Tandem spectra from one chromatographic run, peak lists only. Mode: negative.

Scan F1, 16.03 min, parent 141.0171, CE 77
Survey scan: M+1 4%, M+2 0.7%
59.0140, 100

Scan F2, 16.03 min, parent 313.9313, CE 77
53.9193, 10
61.9885, 100
154.0979, 10
162.2019, 9
233.9587, 10
247.2714, 9

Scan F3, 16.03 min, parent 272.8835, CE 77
99.9263, 30
116.9287, 100
149.0025, 7
272.8853, 7

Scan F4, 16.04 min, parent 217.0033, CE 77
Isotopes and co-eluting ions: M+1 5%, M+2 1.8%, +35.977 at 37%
59.0140, 100
73.9921, 4
136.8637, 4
174.9931, 29
217.0042, 8

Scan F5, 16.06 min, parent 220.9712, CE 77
50.8643, 27
62.7636, 31
66.0545, 35
67.1319, 32
74.3978, 34
78.4959, 29
178.9843, 100

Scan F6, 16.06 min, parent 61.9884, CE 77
45.9935, 7
61.9885, 100

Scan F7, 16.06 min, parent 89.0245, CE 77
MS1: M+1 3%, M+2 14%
43.0191, 40
89.0246, 100

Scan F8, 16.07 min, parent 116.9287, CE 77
73.0297, 11
86.8985, 2
99.9259, 36
116.9287, 100

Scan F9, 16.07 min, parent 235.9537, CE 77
51.8745, 33
59.0140, 100
66.0844, 31

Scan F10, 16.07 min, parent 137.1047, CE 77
68.0361, 14
76.9700, 15
78.9590, 20
137.1045, 100

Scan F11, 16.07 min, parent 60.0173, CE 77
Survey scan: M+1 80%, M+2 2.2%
60.0173, 100

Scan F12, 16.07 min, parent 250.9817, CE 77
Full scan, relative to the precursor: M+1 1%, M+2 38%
68.2855, 77
104.5265, 73
125.6046, 99
153.2156, 82
171.7488, 94
190.7396, 100
193.6672, 78
196.9935, 100

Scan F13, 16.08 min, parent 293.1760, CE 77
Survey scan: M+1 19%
61.9410, 10
220.1458, 55
221.1550, 100
236.1053, 53
274.8821, 19

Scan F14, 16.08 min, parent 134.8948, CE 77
49.1614, 4
50.3601, 4
68.7826, 4
99.9263, 16
120.6873, 3
134.8949, 100

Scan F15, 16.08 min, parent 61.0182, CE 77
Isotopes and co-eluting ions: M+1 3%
61.0181, 100

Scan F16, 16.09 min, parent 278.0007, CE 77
51.1917, 71
52.3992, 68
54.7510, 65
61.9886, 100
89.8570, 71
148.4010, 67
175.6105, 61

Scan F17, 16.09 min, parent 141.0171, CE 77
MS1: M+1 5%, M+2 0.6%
59.0139, 100

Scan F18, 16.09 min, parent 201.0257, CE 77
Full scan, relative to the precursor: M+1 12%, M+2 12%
53.5138, 3
59.0139, 100
65.1779, 3
157.0361, 7
201.0276, 4

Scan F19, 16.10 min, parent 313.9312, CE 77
61.9885, 100
88.0245, 10
131.9672, 10
182.0452, 11
207.9889, 9
282.2958, 10

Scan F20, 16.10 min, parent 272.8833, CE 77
99.9258, 28
116.9286, 100
182.1324, 6
272.8836, 11

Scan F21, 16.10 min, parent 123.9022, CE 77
41.1032, 8
46.2563, 9
46.5651, 8
71.5864, 7
74.7680, 9
116.9174, 9
120.3051, 7
123.9022, 100

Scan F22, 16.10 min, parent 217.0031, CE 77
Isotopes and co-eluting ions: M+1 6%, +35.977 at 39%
56.6684, 8
59.0139, 100
78.5869, 5
100.1887, 5
101.1476, 5
174.9917, 28
217.0034, 12

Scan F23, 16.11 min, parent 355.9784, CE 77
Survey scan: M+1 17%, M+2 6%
50.0075, 17
61.9885, 100
65.0018, 18
110.0295, 16
112.8912, 19
263.8296, 17
353.4129, 19

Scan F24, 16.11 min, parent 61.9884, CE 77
45.9935, 7
61.9885, 100

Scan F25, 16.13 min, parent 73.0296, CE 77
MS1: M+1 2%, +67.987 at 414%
42.1779, 6
73.0297, 100

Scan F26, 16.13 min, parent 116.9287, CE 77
71.0508, 2
73.0296, 10
99.9260, 34
116.9287, 100

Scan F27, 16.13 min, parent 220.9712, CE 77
60.3038, 30
62.2055, 29
65.2870, 27
85.1430, 27
89.6057, 26
93.4309, 32
100.0390, 31
178.9846, 100
192.7310, 33

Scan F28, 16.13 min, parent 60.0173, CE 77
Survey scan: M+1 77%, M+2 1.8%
60.0173, 100

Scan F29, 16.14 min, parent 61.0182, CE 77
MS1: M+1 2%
58.0820, 1
61.0181, 100

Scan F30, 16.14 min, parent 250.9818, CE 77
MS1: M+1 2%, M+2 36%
52.4979, 98
81.8972, 87
142.1960, 83
180.2942, 83
196.9964, 100
212.6757, 76

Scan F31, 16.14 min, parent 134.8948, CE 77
53.0446, 3
76.0069, 4
99.9262, 18
103.1311, 4
134.8949, 100

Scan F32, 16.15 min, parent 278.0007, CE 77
58.6274, 61
61.9885, 100
66.1537, 57
71.3939, 58
75.2087, 57
80.7374, 64
83.0837, 66
98.5764, 67
99.5772, 62
133.5796, 56
156.6600, 52

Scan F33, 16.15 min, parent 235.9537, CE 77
59.0140, 100
131.0984, 47
192.1461, 43
193.1928, 45
223.0825, 44

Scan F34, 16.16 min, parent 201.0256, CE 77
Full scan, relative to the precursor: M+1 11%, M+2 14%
59.0139, 100
157.0355, 7
201.0258, 7

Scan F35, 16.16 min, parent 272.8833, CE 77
99.9256, 36
116.9287, 100
122.8644, 5
272.8845, 6

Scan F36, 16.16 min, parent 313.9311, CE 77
61.6135, 12
61.9884, 100
102.6902, 11
176.6679, 11
213.5479, 12
290.7304, 11
303.1001, 10

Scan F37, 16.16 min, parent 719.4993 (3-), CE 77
157.4429, 77
157.5507, 67
163.6479, 68
186.7948, 70
193.4228, 73
197.4967, 69
200.6047, 70
210.7227, 68
222.0757, 68
245.5844, 78
246.9494, 67
252.4679, 80
265.4897, 69
282.2208, 68
282.5053, 75
374.5658, 67
409.7938, 74
422.8206, 69
538.1115, 78
538.2297, 79
549.9305, 72
622.8568, 80
801.2339, 87
815.0718, 75
982.5005, 85
998.7205, 75
1007.7071, 73
1042.2625, 100
1194.4954, 78
1203.8956, 70
1314.8870, 73
1408.2528, 81
1408.7666, 73
1552.1881, 78
1601.0188, 66
1789.5398, 80

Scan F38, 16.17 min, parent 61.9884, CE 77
45.9935, 7
61.9885, 100

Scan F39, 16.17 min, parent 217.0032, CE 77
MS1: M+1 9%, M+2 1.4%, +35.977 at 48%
59.0139, 100
85.9369, 4
174.9922, 30
217.0036, 10

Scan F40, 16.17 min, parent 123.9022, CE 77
54.4984, 8
62.9041, 9
94.0300, 13
123.9023, 100

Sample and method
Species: Escherichia coli
Acquired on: Thermo Orbitrap Exploris 240
This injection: material: bacterial cell pellet; time: 2 h; dose: 4x MIC; strain: clinical isolate
Title: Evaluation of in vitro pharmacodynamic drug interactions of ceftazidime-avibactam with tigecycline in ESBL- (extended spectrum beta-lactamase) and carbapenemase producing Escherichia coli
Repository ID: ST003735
